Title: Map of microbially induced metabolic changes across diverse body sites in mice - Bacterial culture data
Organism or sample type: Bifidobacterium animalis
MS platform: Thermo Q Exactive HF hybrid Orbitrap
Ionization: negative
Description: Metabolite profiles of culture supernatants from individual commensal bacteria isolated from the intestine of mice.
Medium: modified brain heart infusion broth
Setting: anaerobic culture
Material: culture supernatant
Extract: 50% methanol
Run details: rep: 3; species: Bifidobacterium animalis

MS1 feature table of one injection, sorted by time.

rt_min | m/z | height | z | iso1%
5.69 | 216.050 | 1.1e4 | - | -
5.71 | 219.044 | 2.1e4 | - | -
5.71 | 267.090 | 1.3e4 | - | -
5.71 | 179.883 | 1.2e4 | - | -
5.73 | 328.150 | 8.5e4 | 1 | 14
5.73 | 332.124 | 6.3e4 | 1 | 17
5.74 | 217.047 | 7.1e4 | 1 | 6
5.74 | 227.076 | 6.2e4 | - | -
5.74 | 180.875 | 5.5e4 | 1 | 7
5.74 | 271.102 | 2.4e4 | - | -
5.74 | 440.101 | 1.4e4 | - | -
5.76 | 269.086 | 7.2e4 | 1 | 10
5.76 | 332.099 | 5.6e4 | 1 | 9
5.76 | 372.114 | 4.8e4 | 1 | 12
5.76 | 197.006 | 4.3e4 | - | -
5.76 | 199.021 | 3.7e4 | - | -
5.76 | 144.967 | 3.2e4 | - | -
5.76 | 112.051 | 2.8e4 | - | -
5.76 | 234.938 | 2.6e4 | - | -
5.76 | 204.050 | 1.6e4 | - | -
5.76 | 222.982 | 1.5e4 | - | -
5.76 | 87.023 | 1.5e4 | - | -
5.76 | 308.983 | 1.3e4 | - | -
5.76 | 236.934 | 1.1e4 | - | -
5.77 | 305.097 | 4.9e4 | 1 | 13
5.77 | 308.097 | 2.4e4 | - | -
5.77 | 256.058 | 1.5e4 | - | -
5.77 | 152.057 | 1.5e4 | - | -
5.79 | 427.218 | 3.3e4 | 1 | 19
5.79 | 162.067 | 2.9e4 | - | -
5.79 | 362.134 | 2.1e4 | - | -
5.79 | 254.012 | 1.3e4 | - | -
5.81 | 249.134 | 9.7e4 | 1 | 10
5.81 | 265.131 | 7.6e4 | 1 | 8
5.81 | 411.233 | 6.1e4 | 1 | 19
5.81 | 329.079 | 4.3e4 | 1 | 14
5.81 | 339.152 | 4.2e4 | 1 | 13
5.81 | 365.129 | 3.6e4 | - | -
5.81 | 230.152 | 3.3e4 | - | -
5.81 | 287.113 | 3.2e4 | - | -
5.81 | 514.260 | 2.9e4 | - | -
5.81 | 336.152 | 2.7e4 | - | -
5.81 | 261.108 | 2.7e4 | - | -
5.81 | 313.116 | 2.7e4 | - | -
5.81 | 481.298 | 1.9e4 | - | -
5.81 | 317.170 | 1.7e4 | - | -
5.81 | 450.244 | 1.7e4 | - | -
5.81 | 273.108 | 1.6e4 | - | -
5.81 | 515.236 | 1.5e4 | - | -
5.81 | 295.140 | 1.4e4 | - | -
5.81 | 333.075 | 1.3e4 | - | -
5.81 | 341.168 | 1.2e4 | - | -
5.81 | 409.217 | 1.2e4 | - | -
5.81 | 289.110 | 1.2e4 | - | -
5.81 | 185.165 | 1.2e4 | - | -
5.81 | 311.139 | 1.2e4 | - | -
5.81 | 344.057 | 1.1e4 | - | -
5.82 | 468.244 | 1.7e4 | - | -
5.82 | 355.027 | 1.5e4 | - | -
5.82 | 269.149 | 1.3e4 | - | -
5.82 | 198.076 | 1.2e4 | - | -
5.82 | 426.234 | 1.1e4 | - | -
5.83 | 425.239 | 8.7e4 | 1 | 16
5.83 | 359.084 | 5.8e4 | 1 | 14
5.83 | 438.111 | 4.7e4 | 1 | 16
5.83 | 369.176 | 3.6e4 | - | -
5.83 | 375.139 | 1.5e4 | - | -
5.83 | 375.210 | 1.1e4 | - | -
5.84 | 217.082 | 5.6e4 | - | -
5.84 | 328.186 | 3.5e4 | - | -
5.84 | 376.150 | 2.5e4 | - | -
5.84 | 380.203 | 1.5e4 | - | -
5.84 | 86.993 | 1.3e4 | - | -
5.84 | 378.163 | 1.1e4 | - | -
5.85 | 295.971 | 3.3e4 | - | -
5.85 | 196.047 | 3.3e4 | - | -
5.85 | 286.016 | 3.2e4 | - | -
5.85 | 227.077 | 2.8e4 | - | -
5.85 | 392.142 | 2.2e4 | - | -
5.85 | 249.966 | 1.5e4 | - | -
5.85 | 158.045 | 1.5e4 | - | -
5.85 | 186.018 | 1.4e4 | - | -
5.85 | 363.958 | 1.4e4 | - | -
5.85 | 234.002 | 1.2e4 | - | -
5.85 | 238.057 | 1.1e4 | - | -
5.87 | 133.015 | 6.2e4 | - | -
5.87 | 189.051 | 3.5e4 | - | -
5.87 | 151.038 | 3.3e4 | - | -
5.87 | 396.137 | 2.7e4 | - | -
5.87 | 146.045 | 2.1e4 | - | -
5.87 | 316.096 | 1.9e4 | - | -
5.87 | 404.144 | 1.7e4 | - | -
5.87 | 438.147 | 1.1e4 | - | -
5.88 | 350.132 | 2.1e4 | - | -
5.88 | 364.126 | 2.1e4 | - | -
5.89 | 257.113 | 1.0e5 | 1 | 11
5.89 | 261.126 | 9.3e4 | 1 | 9
5.89 | 316.165 | 3.2e4 | - | -
5.89 | 187.072 | 2.6e4 | - | -
5.89 | 376.222 | 1.9e4 | - | -
5.89 | 360.122 | 1.7e4 | - | -
5.90 | 229.118 | 4.5e4 | - | -
5.90 | 189.931 | 3.1e4 | - | -
5.90 | 403.160 | 1.5e4 | - | -
5.90 | 429.161 | 1.2e4 | - | -
5.92 | 138.859 | 1.1e4 | - | -
5.93 | 232.938 | 7.6e4 | - | -
5.93 | 356.145 | 7.0e4 | 1 | 17
5.93 | 374.207 | 4.7e4 | - | -
5.93 | 127.001 | 3.9e4 | - | -
5.93 | 430.027 | 2.9e4 | - | -
5.93 | 136.861 | 2.2e4 | - | -
5.93 | 145.941 | 1.8e4 | - | -
5.93 | 300.925 | 1.7e4 | - | -
5.93 | 101.980 | 1.2e4 | - | -
5.93 | 178.919 | 1.1e4 | - | -
5.93 | 124.001 | 1.1e4 | - | -
5.93 | 144.977 | 1.1e4 | - | -
5.94 | 634.268 | 2.0e4 | - | -
5.94 | 171.986 | 1.6e4 | - | -
5.94 | 338.857 | 1.3e4 | - | -
5.94 | 267.071 | 1.2e4 | - | -
5.94 | 296.064 | 1.1e4 | - | -
5.96 | 235.925 | 6.3e4 | - | -
5.96 | 98.971 | 3.3e4 | - | -
5.96 | 215.066 | 2.6e4 | - | -
5.96 | 439.218 | 1.9e4 | - | -
5.96 | 256.935 | 1.2e4 | - | -
5.97 | 295.140 | 9.8e4 | 1 | 13
5.97 | 471.259 | 9.3e4 | 1 | 27
5.97 | 334.150 | 5.9e4 | 1 | 16
5.97 | 337.150 | 4.4e4 | 1 | 17
5.97 | 144.959 | 2.3e4 | - | -
5.97 | 285.111 | 2.1e4 | - | -
5.97 | 339.166 | 1.8e4 | - | -
5.97 | 342.129 | 1.1e4 | - | -
5.98 | 516.181 | 4.2e4 | 1 | 25
5.98 | 136.909 | 3.3e4 | - | -
5.98 | 185.949 | 2.2e4 | - | -
5.98 | 182.896 | 2.0e4 | - | -
5.98 | 243.097 | 1.7e4 | - | -
5.98 | 482.260 | 1.6e4 | - | -
5.99 | 242.077 | 8.8e4 | 1 | 10
5.99 | 180.899 | 7.0e4 | - | -
5.99 | 228.062 | 5.6e4 | - | -
5.99 | 225.060 | 5.2e4 | - | -
5.99 | 288.082 | 4.7e4 | 1 | 14
5.99 | 173.008 | 4.3e4 | - | -
5.99 | 362.134 | 1.8e4 | - | -
5.99 | 194.990 | 1.4e4 | - | -
6.01 | 129.019 | 6.9e4 | - | -
6.01 | 463.179 | 3.2e4 | 1 | 23
6.01 | 314.134 | 2.9e4 | - | -
6.01 | 85.029 | 2.2e4 | - | -
6.01 | 240.910 | 1.8e4 | - | -
6.01 | 498.015 | 1.1e4 | - | -
6.02 | 327.129 | 8.0e4 | 1 | 12
6.02 | 170.870 | 1.1e4 | - | -
6.03 | 465.158 | 2.5e4 | - | -
6.03 | 231.043 | 2.4e4 | - | -
6.03 | 186.113 | 1.7e4 | - | -
6.04 | 104.035 | 1.8e4 | - | -
6.04 | 360.122 | 1.5e4 | - | -
6.04 | 345.141 | 1.5e4 | - | -
6.04 | 404.144 | 1.3e4 | - | -
6.06 | 336.857 | 3.4e4 | - | -
6.06 | 147.040 | 1.1e4 | - | -
6.07 | 134.865 | 1.1e5 | - | -
6.07 | 340.222 | 9.8e4 | 1 | 19
6.07 | 314.207 | 7.3e4 | 1 | 17
6.07 | 144.943 | 6.5e4 | - | -
6.07 | 355.161 | 5.1e4 | 1 | 14
6.07 | 191.931 | 4.3e4 | - | -
6.07 | 360.195 | 3.6e4 | 1 | 16
6.07 | 553.121 | 3.3e4 | 1 | 18
6.07 | 543.166 | 2.8e4 | 1 | 21
6.07 | 129.016 | 2.0e4 | - | -
6.07 | 147.941 | 1.8e4 | - | -
6.07 | 454.194 | 1.7e4 | - | -
6.07 | 559.140 | 1.7e4 | - | -
6.07 | 259.129 | 1.6e4 | - | -
6.07 | 259.056 | 1.1e4 | - | -
6.08 | 136.862 | 7.5e4 | - | -
6.08 | 491.153 | 5.9e4 | 1 | 23
6.08 | 147.938 | 1.9e4 | - | -
6.08 | 253.082 | 1.6e4 | - | -
6.09 | 327.063 | 2.1e4 | - | -
6.11 | 311.100 | 3.1e4 | 1 | 15
6.11 | 396.212 | 2.0e4 | - | -
6.11 | 299.097 | 1.6e4 | - | -
6.11 | 468.244 | 1.6e4 | - | -
6.11 | 98.906 | 1.4e4 | - | -
6.11 | 379.087 | 1.1e4 | - | -
6.12 | 369.176 | 4.5e4 | 1 | 18
6.12 | 414.064 | 3.2e4 | 1 | 13
6.12 | 378.126 | 2.5e4 | - | -
6.12 | 123.911 | 1.9e4 | - | -
6.12 | 274.888 | 1.8e4 | - | -
6.12 | 201.037 | 1.7e4 | - | -
6.12 | 394.100 | 1.1e4 | - | -
6.13 | 388.117 | 3.1e4 | - | -
6.13 | 113.008 | 2.9e4 | - | -
6.13 | 172.985 | 1.7e4 | - | -
6.13 | 362.134 | 1.4e4 | - | -
6.13 | 571.272 | 1.3e4 | 1 | 33
6.13 | 170.969 | 1.2e4 | - | -
6.13 | 100.953 | 1.1e4 | - | -
6.14 | 188.932 | 9.0e4 | - | -
6.14 | 302.149 | 2.9e4 | - | -
6.14 | 306.093 | 2.1e4 | - | -
6.15 | 84.990 | 8.0e4 | - | -
6.15 | 293.149 | 4.8e4 | 1 | 16
6.15 | 229.045 | 4.4e4 | - | -
6.15 | 150.055 | 3.6e4 | - | -
6.15 | 426.836 | 1.2e4 | - | -
6.17 | 112.963 | 3.6e4 | - | -
6.17 | 295.111 | 2.4e4 | - | -
6.17 | 118.930 | 1.3e4 | - | -
6.18 | 247.111 | 4.9e4 | - | -
6.19 | 283.126 | 9.9e4 | 1 | 10
6.19 | 459.153 | 5.6e4 | 1 | 19
6.19 | 169.069 | 5.1e4 | - | -
6.19 | 352.161 | 2.5e4 | - | -
6.19 | 481.135 | 2.1e4 | - | -
6.19 | 299.100 | 1.9e4 | - | -
6.19 | 391.172 | 1.7e4 | - | -
6.19 | 384.212 | 1.5e4 | - | -
6.19 | 382.194 | 1.1e4 | - | -
6.20 | 351.113 | 2.2e4 | - | -
6.21 | 253.043 | 5.4e4 | - | -
6.21 | 363.113 | 3.3e4 | - | -
6.21 | 192.932 | 1.7e4 | - | -
6.21 | 408.210 | 1.3e4 | - | -
6.21 | 342.129 | 1.3e4 | - | -
6.21 | 431.100 | 1.2e4 | - | -
6.22 | 329.114 | 6.4e4 | 1 | 14
6.22 | 396.137 | 2.7e4 | - | -
6.22 | 273.071 | 2.2e4 | - | -
6.22 | 350.132 | 1.7e4 | - | -
6.22 | 321.030 | 1.5e4 | - | -
6.22 | 395.891 | 1.1e4 | - | -
6.24 | 113.007 | 8.4e4 | - | -
6.24 | 267.091 | 2.9e4 | - | -
6.24 | 397.101 | 1.7e4 | - | -
6.24 | 112.975 | 1.6e4 | - | -
6.24 | 138.019 | 1.3e4 | - | -
6.25 | 84.990 | 9.8e4 | - | -
6.25 | 283.119 | 4.7e4 | 1 | 16
6.25 | 123.911 | 3.3e4 | - | -
6.25 | 290.970 | 2.8e4 | - | -
6.25 | 112.975 | 1.8e4 | - | -
6.25 | 219.983 | 1.3e4 | - | -
6.25 | 165.902 | 1.2e4 | - | -
6.26 | 293.149 | 8.0e4 | 1 | 16
6.26 | 342.875 | 6.2e4 | - | -
6.26 | 224.998 | 3.1e4 | - | -
6.26 | 361.136 | 2.8e4 | - | -
6.26 | 634.322 | 2.6e4 | - | -
6.26 | 256.919 | 2.4e4 | - | -
6.27 | 113.007 | 8.2e4 | - | -
6.27 | 151.996 | 3.6e4 | - | -
6.27 | 299.918 | 3.1e4 | - | -
6.27 | 152.977 | 1.6e4 | - | -
6.27 | 243.061 | 1.5e4 | - | -
6.27 | 248.886 | 1.4e4 | - | -
6.27 | 295.111 | 1.3e4 | - | -
6.28 | 263.139 | 1.0e5 | 1 | 16
6.29 | 121.913 | 9.1e4 | - | -
6.29 | 123.911 | 4.1e4 | - | -
6.29 | 331.126 | 3.9e4 | 1 | 17
6.29 | 112.976 | 2.4e4 | - | -
6.30 | 425.202 | 1.5e4 | - | -
6.30 | 330.897 | 1.2e4 | - | -
6.30 | 362.134 | 1.1e4 | - | -
6.31 | 318.736 | 6.4e4 | - | -
6.31 | 314.134 | 3.7e4 | - | -
6.31 | 182.873 | 3.5e4 | - | -
6.31 | 394.194 | 2.9e4 | - | -
6.31 | 399.113 | 1.3e4 | - | -
6.31 | 463.879 | 1.1e4 | - | -
6.32 | 102.948 | 9.5e4 | - | -
6.32 | 356.006 | 6.1e4 | - | -
6.32 | 112.963 | 5.9e4 | - | -
6.32 | 316.165 | 2.7e4 | - | -
6.32 | 112.975 | 2.3e4 | - | -
6.33 | 292.985 | 4.7e4 | - | -
6.33 | 287.970 | 3.7e4 | - | -
6.33 | 112.995 | 2.9e4 | - | -
6.33 | 423.944 | 1.8e4 | - | -
6.33 | 146.908 | 1.5e4 | - | -
6.33 | 179.879 | 1.5e4 | - | -
6.33 | 259.918 | 1.2e4 | - | -
6.33 | 384.152 | 1.2e4 | - | -
6.34 | 235.119 | 3.5e4 | - | -
6.34 | 112.976 | 2.3e4 | - | -
6.34 | 112.959 | 2.3e4 | - | -
6.34 | 112.992 | 2.2e4 | - | -
6.34 | 317.051 | 1.8e4 | - | -
6.34 | 344.217 | 1.7e4 | - | -
6.34 | 207.050 | 1.2e4 | - | -
6.35 | 300.119 | 1.2e4 | - | -
6.35 | 464.876 | 1.1e4 | - | -
6.36 | 182.976 | 5.1e4 | - | -
6.36 | 112.995 | 4.0e4 | - | -
6.36 | 422.936 | 3.4e4 | - | -
6.36 | 392.894 | 3.1e4 | - | -
6.36 | 355.957 | 3.1e4 | - | -
6.36 | 328.902 | 2.9e4 | - | -
6.36 | 331.001 | 2.7e4 | - | -
6.36 | 113.011 | 2.6e4 | - | -
6.36 | 367.905 | 2.5e4 | - | -
6.36 | 327.905 | 2.5e4 | - | -
6.36 | 358.957 | 1.9e4 | - | -
6.36 | 423.944 | 1.8e4 | - | -
6.36 | 398.884 | 1.5e4 | - | -
6.36 | 714.836 | 1.5e4 | - | -
6.36 | 559.918 | 1.3e4 | - | -
6.36 | 494.931 | 1.3e4 | - | -
6.36 | 409.309 | 1.1e4 | - | -
6.37 | 279.108 | 9.5e4 | 1 | 14
6.37 | 530.863 | 8.1e4 | - | -
6.37 | 129.975 | 3.6e4 | - | -
6.37 | 698.862 | 2.6e4 | - | -
6.37 | 664.869 | 2.5e4 | - | -
6.37 | 602.052 | 2.1e4 | - | -
6.37 | 496.946 | 2.1e4 | - | -
6.37 | 100.933 | 2.0e4 | - | -
6.37 | 491.931 | 1.7e4 | - | -
6.37 | 424.935 | 1.6e4 | - | -
6.37 | 462.181 | 1.5e4 | - | -
6.37 | 734.824 | 1.5e4 | - | -
6.37 | 632.921 | 1.2e4 | - | -
6.37 | 646.853 | 1.2e4 | - | -
6.37 | 624.033 | 1.2e4 | - | -
6.37 | 730.814 | 1.1e4 | - | -
6.38 | 489.269 | 7.7e4 | 1 | 29
6.38 | 732.856 | 2.7e4 | - | -
6.38 | 564.934 | 1.6e4 | - | -
6.38 | 234.100 | 1.5e4 | - | -
6.38 | 662.827 | 1.4e4 | - | -
6.38 | 630.875 | 1.2e4 | - | -
6.38 | 625.244 | 1.2e4 | - | -
6.38 | 113.301 | 1.1e4 | - | -
6.38 | 112.670 | 1.1e4 | - | -
6.39 | 598.850 | 5.7e4 | 1 | 12
6.39 | 426.944 | 1.3e4 | - | -
6.39 | 596.882 | 1.2e4 | - | -
6.39 | 460.881 | 1.2e4 | - | -
6.40 | 84.990 | 8.5e4 | - | -
6.40 | 688.830 | 8.3e4 | 1 | 21
6.40 | 192.928 | 3.7e4 | - | -
6.40 | 666.837 | 3.1e4 | - | -
6.40 | 557.257 | 3.0e4 | 1 | 29
6.40 | 428.959 | 2.9e4 | - | -
6.40 | 706.850 | 2.7e4 | - | -
6.40 | 324.906 | 2.2e4 | - | -
6.40 | 556.046 | 2.1e4 | - | -
6.40 | 725.872 | 1.6e4 | - | -
6.40 | 551.281 | 1.6e4 | 1 | 40
6.40 | 690.876 | 1.5e4 | - | -
6.40 | 437.163 | 1.4e4 | - | -
6.40 | 114.936 | 1.3e4 | - | -
6.40 | 507.905 | 1.1e4 | - | -
6.41 | 369.176 | 3.9e4 | - | -
6.41 | 360.972 | 3.7e4 | - | -
6.41 | 682.811 | 2.2e4 | - | -
6.41 | 317.052 | 1.6e4 | - | -
6.41 | 396.893 | 1.3e4 | - | -
6.41 | 748.830 | 1.2e4 | - | -
6.42 | 249.032 | 2.8e4 | - | -
6.42 | 229.118 | 1.3e4 | - | -
6.43 | 542.244 | 1.5e4 | - | -
6.43 | 348.118 | 1.1e4 | - | -
6.44 | 84.990 | 9.0e4 | - | -
6.44 | 112.977 | 4.3e4 | - | -
6.44 | 112.993 | 3.7e4 | - | -
6.44 | 123.911 | 3.0e4 | - | -
6.44 | 112.665 | 1.8e4 | - | -
6.44 | 113.307 | 1.6e4 | - | -
6.46 | 546.837 | 3.8e4 | - | -
6.46 | 614.824 | 3.3e4 | - | -
6.46 | 112.977 | 3.2e4 | - | -
6.46 | 112.960 | 2.7e4 | 1 | 17
6.46 | 485.872 | 1.9e4 | 1 | 30
6.47 | 266.931 | 6.6e4 | - | -
6.47 | 356.006 | 3.8e4 | - | -
6.47 | 486.866 | 3.2e4 | - | -
6.47 | 334.924 | 2.2e4 | - | -
6.47 | 444.933 | 1.2e4 | - | -
6.48 | 113.008 | 9.9e4 | - | -
6.48 | 102.948 | 8.3e4 | - | -
6.48 | 112.995 | 2.6e4 | - | -
6.49 | 94.980 | 4.2e4 | - | -
6.49 | 488.059 | 2.9e4 | - | -
6.49 | 306.155 | 2.5e4 | - | -
6.49 | 427.181 | 1.4e4 | - | -
6.49 | 165.902 | 1.4e4 | - | -
6.49 | 352.161 | 1.1e4 | - | -
6.50 | 112.963 | 9.4e4 | - | -
6.50 | 112.975 | 3.5e4 | - | -
